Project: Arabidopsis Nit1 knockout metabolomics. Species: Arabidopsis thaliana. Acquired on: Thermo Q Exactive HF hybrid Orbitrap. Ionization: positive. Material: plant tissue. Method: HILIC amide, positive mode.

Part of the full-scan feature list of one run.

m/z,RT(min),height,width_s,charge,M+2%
497.910,9.82,1.0e6,5,-,-
428.934,9.82,1.0e6,5,-,-
168.565,9.82,9.3e5,2,-,-
269.949,9.82,9.0e5,6,-,-
612.887,9.82,8.6e5,5,1,55
470.912,9.82,8.1e5,5,-,-
201.974,9.82,7.9e5,8,-,-
92.043,9.82,7.8e5,3,-,-
139.527,9.82,7.8e5,5,-,-
220.981,9.82,7.5e5,2,-,-
611.891,9.82,7.4e5,3,-,-
341.102,9.82,7.2e5,9,-,-
148.027,9.82,7.2e5,9,-,-
298.941,9.82,7.2e5,5,-,-
84.011,9.82,7.1e5,9,-,-
524.904,9.82,7.1e5,4,-,-
297.944,9.82,7.0e5,6,-,-
430.932,9.82,6.8e5,2,-,-
499.908,9.82,6.4e5,5,-,-
640.883,9.82,6.0e5,3,1,-
526.902,9.82,6.0e5,4,-,-
66.254,9.82,5.8e5,7,-,-
219.985,9.82,5.4e5,6,-,-
83.536,9.82,4.5e6,6,-,-
83.038,9.82,4.2e6,7,-,-
82.014,9.82,4.1e6,8,-,-
268.948,9.82,2.5e6,6,-,-
83.039,9.82,2.4e6,5,-,-
100.024,9.82,2.1e6,6,-,-
71.029,9.82,1.8e6,5,-,-
269.011,9.82,1.8e6,7,-,-
152.033,9.82,1.6e6,7,-,-
62.024,9.82,1.2e6,5,-,-
92.541,9.82,1.1e6,5,-,-
514.919,9.82,1.1e6,5,-,-
582.894,9.82,1.0e6,5,-,-
469.915,9.82,8.5e5,5,-,-
515.920,9.82,7.4e5,5,-,-
383.930,9.82,6.7e5,6,-,-
452.951,9.82,6.3e5,5,-,-
377.534,9.82,5.5e5,1,-,-
424.956,9.83,5.0e6,6,-,-
171.043,9.83,3.2e6,8,1,-
379.997,9.83,3.2e6,6,-,-
380.993,9.83,2.6e6,6,1,-
311.972,9.83,2.4e6,6,1,-
310.976,9.83,2.2e6,6,-,-
231.218,9.83,1.8e6,4,1,-
194.060,9.83,1.8e6,3,-,-
125.038,9.83,1.6e6,4,-,-
103.050,9.83,1.5e6,4,-,-
123.055,9.83,1.4e6,3,-,-
324.213,9.83,1.4e6,3,-,-
141.051,9.83,1.4e6,3,-,-
451.950,9.83,1.1e6,5,-,-
584.893,9.83,1.0e6,5,-,-
537.935,9.83,9.9e5,5,-,-
164.067,9.83,9.2e5,4,-,-
329.982,9.83,9.2e5,6,1,21
66.252,9.83,9.2e5,7,-,-
539.934,9.83,8.6e5,4,-,-
538.936,9.83,7.7e5,5,-,-
585.894,9.83,7.5e5,4,-,-
395.960,9.83,6.3e5,5,-,-
308.218,9.83,5.8e5,3,-,-
335.074,9.84,4.4e6,2,-,-
95.044,9.84,4.3e6,4,-,-
94.545,9.84,3.9e6,6,-,-
73.532,9.84,2.9e6,6,-,-
94.547,9.84,2.2e6,5,-,-
327.985,9.84,2.0e6,6,-,-
403.049,9.84,1.4e6,2,-,-
471.024,9.84,1.3e6,2,-,-
287.959,9.84,1.2e6,7,-,-
113.010,9.84,7.9e5,4,-,-
182.963,9.85,3.1e6,8,-,-
68.982,9.85,2.2e6,4,-,-
128.023,9.85,1.3e6,4,-,-
183.964,9.85,9.2e5,6,-,-
304.969,9.85,7.7e5,7,1,-
384.926,9.85,7.5e5,6,-,-
184.960,9.85,7.5e5,6,-,-
128.014,9.85,6.7e5,5,-,-
639.885,9.85,5.9e5,4,-,-
403.938,9.85,5.5e5,5,-,-
244.998,9.85,1.7e6,7,-,-
270.945,9.85,1.0e6,7,-,-
245.995,9.85,9.1e5,7,-,-
202.971,9.85,8.8e5,5,-,-
334.962,9.85,7.2e5,6,-,-
83.015,9.85,6.8e5,4,-,-
429.935,9.85,5.6e5,4,-,-
200.973,9.86,3.4e6,8,-,-
218.984,9.86,2.3e6,8,-,-
323.091,9.86,1.6e6,9,1,20
315.955,9.86,9.9e5,8,-,-
244.003,9.86,8.8e5,7,-,-
333.965,9.86,7.7e5,4,-,-
86.993,9.87,1.4e6,10,-,-
147.031,9.87,6.8e5,8,-,-
128.024,9.87,7.6e5,6,-,-
92.043,9.87,7.2e5,5,-,-
151.026,9.88,8.0e5,7,-,-
128.025,9.90,5.5e5,4,-,-
77.039,9.91,7.3e5,7,-,-
68.982,9.92,1.7e6,4,-,-
110.005,9.92,9.1e5,7,-,-
214.078,9.92,8.9e5,7,-,-
132.014,9.92,7.6e5,9,-,-
74.097,9.94,2.4e6,13,-,-
217.202,9.95,8.9e5,2,-,-
143.154,9.95,8.2e5,3,-,-
88.076,9.95,4.6e6,8,-,-
202.191,9.95,1.3e6,11,-,-
126.128,9.95,7.7e5,2,-,-
74.060,9.95,6.4e5,8,-,-
203.223,9.96,1.8e6,4,-,-
75.092,9.96,1.2e6,4,-,-
168.026,9.96,9.4e5,19,-,-
118.065,9.96,1.9e6,39,-,-
328.121,9.96,1.5e6,2,-,-
144.035,9.97,1.0e6,3,-,-
148.344,9.97,9.6e5,3,-,-
147.658,9.97,6.0e5,3,-,-
84.081,9.98,3.5e6,4,-,-
180.160,9.98,5.9e5,19,-,-
65.073,9.98,8.0e5,3,-,-
214.078,9.98,7.7e5,10,-,-
144.695,9.98,6.0e5,3,-,-
216.096,9.98,5.7e5,4,-,-
326.120,10.01,9.7e5,3,-,-
74.097,10.02,2.6e6,7,-,-
144.039,10.02,6.7e5,3,-,-
148.339,10.02,6.3e5,3,-,-
129.037,10.03,5.4e5,6,-,-
79.021,10.03,6.3e5,8,-,-
118.086,10.06,3.0e6,5,-,-
148.059,10.06,8.6e5,9,-,-
116.071,10.06,6.6e5,9,-,-
90.055,10.06,5.5e5,8,-,-
77.039,10.08,5.4e5,5,-,-
214.102,10.09,7.5e5,11,-,-
146.082,10.10,6.6e5,9,-,-
84.045,10.11,1.2e6,24,-,-
123.055,10.11,6.7e5,8,-,-
239.967,10.13,1.9e6,4,-,-
257.977,10.13,1.1e6,13,-,-
280.993,10.13,9.3e5,4,-,-
198.940,10.13,5.3e5,1,-,-
84.081,10.13,1.7e6,6,-,-
160.181,10.13,1.7e6,5,-,-
278.208,10.13,8.4e5,3,-,-
230.118,10.13,7.9e5,2,-,-
458.856,10.13,6.1e5,3,-,-
75.092,10.14,7.3e5,3,-,-
81.521,10.15,2.3e6,2,-,-
309.415,10.15,1.9e6,6,-,-
236.921,10.15,1.8e6,8,-,-
348.869,10.15,1.6e6,5,-,-
275.951,10.15,7.7e5,7,-,-
345.031,10.15,7.6e5,2,-,-
162.160,10.15,6.6e5,3,-,-
102.535,10.15,6.4e5,2,-,-
326.057,10.15,6.3e5,2,-,-
101.528,10.15,5.7e5,2,-,-
97.991,10.15,2.9e6,3,-,-
560.327,10.15,8.0e5,4,-,-
369.925,10.15,7.5e5,3,-,-
318.922,10.15,6.2e5,3,-,-
493.847,10.15,5.2e5,4,-,-
450.881,10.16,1.8e6,4,-,-
214.913,10.16,1.4e6,2,-,-
475.837,10.16,1.2e6,5,-,-
140.918,10.16,1.1e6,8,-,-
216.922,10.16,1.0e6,7,-,-
580.839,10.16,7.9e5,5,-,-
383.902,10.16,7.1e5,3,2,-
516.864,10.16,6.0e5,3,-,-
128.982,10.16,5.4e5,2,-,-
88.953,10.17,4.4e6,10,-,-
85.963,10.17,1.7e6,10,-,-
277.948,10.17,1.7e6,8,-,-
86.956,10.17,1.2e6,11,-,-
158.928,10.17,9.5e5,7,-,-
495.347,10.17,8.9e5,4,-,-
133.976,10.17,7.5e5,11,-,-
427.866,10.17,7.3e5,5,-,-
513.358,10.17,5.6e5,5,-,-
102.970,10.17,4.6e6,11,-,-
171.006,10.17,3.3e6,8,-,-
81.521,10.17,3.1e6,4,-,-
439.373,10.17,2.8e6,4,-,-
374.394,10.17,2.7e6,5,-,-
448.379,10.17,2.7e6,4,1,21
504.353,10.17,2.2e6,3,1,18
459.887,10.17,2.2e6,3,-,-
330.430,10.17,1.4e6,3,-,-
264.950,10.17,1.4e6,5,-,-
366.879,10.17,1.2e6,5,-,-
478.827,10.17,1.1e6,6,-,-
111.541,10.17,1.0e6,2,-,-
569.331,10.17,9.4e5,5,-,-
298.042,10.17,9.3e5,8,-,-
436.871,10.17,6.7e5,2,-,-
439.875,10.17,5.6e5,2,-,-
383.400,10.18,4.8e6,5,1,17
259.937,10.18,4.5e6,7,-,-
604.792,10.18,3.2e6,5,-,-
341.437,10.18,2.9e6,6,-,-
320.923,10.18,2.3e6,5,-,-
406.416,10.18,2.2e6,3,-,-
389.895,10.18,2.1e6,7,-,-
127.982,10.18,1.8e6,9,-,-
339.069,10.18,1.8e6,8,-,-
91.028,10.18,1.8e6,5,-,-
338.934,10.18,1.7e6,5,-,-
605.010,10.18,1.7e6,2,-,-
162.008,10.18,1.6e6,11,-,-
100.033,10.18,1.6e6,4,-,-
365.389,10.18,1.4e6,3,-,-
645.818,10.18,1.3e6,5,-,-
61.008,10.18,1.2e6,5,-,-
300.964,10.18,1.2e6,8,-,-
63.985,10.18,1.0e6,8,-,-
168.010,10.18,1.0e6,8,-,-
471.395,10.18,1.0e6,4,-,-
331.925,10.18,9.6e5,3,-,-
734.749,10.18,9.6e5,3,-,-
395.409,10.18,9.2e5,3,2,-
409.869,10.18,9.2e5,3,-,-
300.410,10.18,8.9e5,5,-,-
622.802,10.18,8.8e5,5,-,-
276.458,10.18,8.4e5,3,-,-
302.927,10.18,7.7e5,3,-,-
524.866,10.18,7.2e5,3,-,-
407.906,10.18,6.3e5,4,-,-
288.441,10.18,6.3e5,2,-,-
208.976,10.18,6.2e5,3,-,-
63.986,10.18,6.0e5,8,-,-
171.992,10.18,5.6e5,5,-,-
350.442,10.18,5.5e5,5,-,-
318.421,10.19,4.9e6,4,-,-
218.911,10.19,3.7e6,7,-,-
380.897,10.19,3.6e6,5,-,-
125.981,10.19,1.8e6,6,-,-
430.368,10.19,1.2e6,4,-,-
327.426,10.19,1.2e6,4,-,-
341.912,10.19,1.1e6,2,-,-
405.010,10.19,1.1e6,2,-,-
316.053,10.19,1.1e6,5,-,-
397.886,10.19,9.2e5,3,-,-
392.405,10.19,8.9e5,2,-,-
176.554,10.19,8.6e5,4,-,-
86.964,10.19,8.5e5,9,-,-
386.378,10.19,8.0e5,2,-,-
284.890,10.19,6.7e5,2,-,-
448.880,10.19,5.8e5,4,-,-
177.948,10.19,3.4e6,3,-,-
325.917,10.19,2.3e6,3,-,-
195.959,10.19,2.1e6,3,-,-
391.859,10.19,1.5e6,3,-,-
145.000,10.19,1.5e6,9,1,-
147.990,10.19,1.2e6,8,-,-
276.933,10.19,1.1e6,3,-,-
350.832,10.19,8.6e5,3,-,-
267.928,10.19,8.2e5,2,-,-
368.843,10.19,6.9e5,3,-,-
625.305,10.19,5.9e5,3,-,-
265.425,10.19,5.7e5,3,-,-
236.985,10.20,2.3e6,3,-,-
307.906,10.20,2.3e6,3,-,-
348.933,10.20,2.2e6,3,-,-
260.002,10.20,1.4e6,3,-,-
127.991,10.20,1.2e6,11,-,-
432.886,10.20,1.0e6,3,-,-
139.018,10.20,7.1e5,3,-,-
79.520,10.20,7.0e5,7,-,-
353.420,10.20,6.9e5,2,-,-
92.522,10.20,6.7e5,1,-,-
125.961,10.20,6.4e5,2,-,-
125.995,10.20,5.9e5,2,-,-
521.816,10.20,5.7e5,3,-,-
377.373,10.20,5.4e5,3,-,-
108.536,10.20,7.9e5,7,-,-
322.234,10.20,6.0e5,3,-,-
122.547,10.22,1.1e6,3,-,-
167.006,10.22,1.1e6,5,-,-
111.541,10.22,1.1e6,4,-,-
186.027,10.22,7.9e5,8,-,-
125.982,10.22,1.3e6,4,-,-
125.994,10.22,7.1e5,8,-,-
126.012,10.22,6.0e5,3,-,-
125.992,10.23,1.8e6,9,-,-
147.171,10.24,6.3e5,4,-,-
88.076,10.25,4.7e6,6,-,-
184.003,10.25,9.3e5,14,-,-
88.023,10.26,3.2e6,3,-,-
77.039,10.27,6.3e5,3,-,-
112.112,10.29,4.1e6,2,-,-
142.977,10.29,9.3e5,58,-,-
131.129,10.29,8.1e5,9,-,-
112.112,10.33,3.2e6,5,-,-
74.097,10.34,2.4e6,5,-,-
74.097,10.36,2.2e6,1,-,-
102.034,10.36,1.6e6,3,-,-
88.023,10.37,1.0e6,3,-,-
112.112,10.39,3.6e6,3,-,-
74.097,10.39,2.5e6,15,-,-
184.074,10.39,1.0e6,48,-,-
97.991,10.39,7.9e5,2,-,-
118.086,10.40,2.8e6,5,-,-
84.045,10.40,1.4e6,16,-,-
146.158,10.42,9.9e5,6,-,-
77.039,10.44,7.5e5,12,-,-
118.065,10.46,1.7e6,4,-,-
123.055,10.46,6.6e5,52,-,-
112.112,10.47,3.0e6,5,-,-
146.159,10.47,9.4e5,12,-,-
118.086,10.48,2.9e6,8,-,-
116.071,10.48,5.7e5,53,-,-
112.112,10.51,2.4e6,8,-,-
118.065,10.52,1.6e6,2,-,-
143.997,10.55,3.8e6,8,-,-
84.045,10.56,1.2e6,9,1,-
118.065,10.60,1.7e6,6,-,-
146.159,10.61,6.6e5,18,-,-
214.080,10.61,8.9e5,13,-,-
79.021,10.63,6.9e5,25,-,-
84.960,10.71,4.5e6,3,-,-
74.097,10.73,2.6e6,8,-,-
84.045,10.73,1.4e6,3,-,-
74.060,10.73,6.9e5,49,-,-
118.086,10.74,3.5e6,14,-,-
118.065,10.74,1.5e6,3,-,-
102.055,10.74,1.1e6,17,-,-
112.112,10.74,1.1e6,11,-,-
84.045,10.76,1.1e6,2,-,-
84.960,10.77,3.9e6,7,-,-
130.050,10.78,1.7e6,26,-,-
74.097,10.83,2.1e6,3,-,-
129.139,10.84,2.8e6,9,-,-
118.065,10.84,1.7e6,7,-,-
84.960,10.85,3.0e6,3,-,-
132.048,10.85,6.8e5,53,-,-
118.086,10.87,3.2e6,4,-,-
61.040,10.87,1.3e6,39,-,-
163.133,10.89,2.7e6,303,-,-
232.120,10.89,1.6e6,165,-,-
214.078,10.89,9.3e5,154,-,-
233.112,10.89,6.3e5,130,1,-
214.080,10.90,9.0e5,4,-,-
74.097,10.95,2.4e6,7,-,-
112.112,10.95,8.6e5,6,-,-
79.021,10.95,8.3e5,23,-,-
77.039,10.97,7.6e5,37,1,-
61.040,10.98,1.3e6,8,-,-
84.960,10.99,2.3e6,4,-,-
125.986,11.01,5.0e6,3,-,-
118.065,11.01,1.7e6,9,-,-
74.097,11.02,2.2e6,4,-,-
84.960,11.03,1.7e6,2,-,-
129.139,11.03,1.6e6,7,-,-
118.086,11.05,3.2e6,6,-,-
118.086,11.08,3.5e6,5,-,-
74.097,11.08,2.3e6,6,-,-
74.060,11.08,6.5e5,15,-,-
118.065,11.12,1.7e6,20,-,-
84.045,11.12,1.4e6,14,-,-
102.055,11.12,1.1e6,9,-,-
79.021,11.14,7.3e5,12,-,-
118.086,11.17,3.3e6,3,-,-
74.097,11.21,2.1e6,6,-,-
72.081,11.21,7.2e5,5,-,-
132.048,11.21,7.1e5,11,-,-
84.960,11.24,1.4e6,10,-,-
141.959,11.24,5.4e5,37,-,-
77.039,11.25,7.6e5,11,-,-
214.099,11.26,1.0e6,6,-,-
214.102,11.26,9.5e5,103,-,-
74.097,11.29,2.2e6,3,-,-
130.050,11.29,1.9e6,14,-,-
61.040,11.29,1.6e6,17,-,-
129.139,11.29,1.1e6,9,-,-
102.055,11.29,1.0e6,6,-,-
74.060,11.29,6.5e5,3,-,-
118.086,11.30,3.8e6,9,-,-
84.045,11.30,1.4e6,8,1,-
160.079,11.30,9.2e5,162,-,-
72.081,11.30,7.5e5,9,-,-
77.039,11.32,7.4e5,4,-,-
132.048,11.33,8.3e5,14,-,-
123.055,11.33,6.3e5,48,-,-
84.045,11.33,1.5e6,6,-,-
102.055,11.37,9.9e5,5,-,-
102.055,11.39,1.2e6,3,-,-
84.960,11.39,1.1e6,2,-,-
202.126,11.41,1.4e6,141,-,-
259.148,11.41,1.4e6,91,-,-
118.086,11.43,3.8e6,5,-,-
84.045,11.43,1.7e6,4,-,-
